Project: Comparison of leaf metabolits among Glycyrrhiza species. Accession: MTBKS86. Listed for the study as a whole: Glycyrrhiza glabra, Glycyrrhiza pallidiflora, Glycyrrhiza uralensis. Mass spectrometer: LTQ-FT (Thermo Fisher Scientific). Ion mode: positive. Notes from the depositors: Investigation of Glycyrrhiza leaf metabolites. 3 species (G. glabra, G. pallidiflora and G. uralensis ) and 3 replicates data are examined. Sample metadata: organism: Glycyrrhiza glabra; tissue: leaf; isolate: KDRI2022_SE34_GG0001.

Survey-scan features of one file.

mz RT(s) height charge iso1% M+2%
399.217 2643 2.6e4 - - -
235.181 2644 4.9e4 - - -
895.505 2644 3.4e4 - - -
441.191 2644 2.8e4 - - -
371.146 2646 8.7e4 1 39 28
425.191 2646 7.1e4 1 32 29
425.184 2647 9.9e4 1 31 -
407.185 2647 7.0e4 1 26 -
309.998 2648 4.8e4 - - -
725.370 2648 4.2e4 1 34 -
890.549 2648 2.9e4 1 54 -
789.404 2648 2.6e4 - - -
257.082 2650 3.4e4 - - -
742.396 2651 3.6e4 1 52 -
343.154 2652 6.3e4 1 28 -
695.286 2652 4.2e4 1 59 -
767.344 2652 3.5e4 1 55 -
329.175 2654 4.8e4 - - -
782.464 2654 4.3e4 - - -
323.127 2654 3.0e4 - - -
681.270 2655 2.7e4 - - -
341.130 2656 7.8e4 - - -
235.181 2658 4.9e4 - - -
777.404 2658 3.8e4 1 50 -
827.442 2658 2.7e4 - - -
442.259 2658 2.5e4 - - -
323.128 2659 9.7e4 1 24 -
308.001 2659 6.4e4 - - -
810.416 2659 5.9e4 - - -
341.135 2659 5.7e4 1 24 14
861.499 2659 5.1e4 1 67 -
756.412 2659 3.7e4 1 39 -
686.369 2659 2.9e4 - - -
919.468 2659 2.8e4 1 43 -
653.275 2660 1.0e5 1 33 -
431.313 2660 8.5e4 1 27 -
477.225 2660 5.5e4 1 34 -
423.216 2660 5.4e4 - - -
739.385 2660 3.7e4 1 51 -
472.270 2662 6.9e4 1 33 -
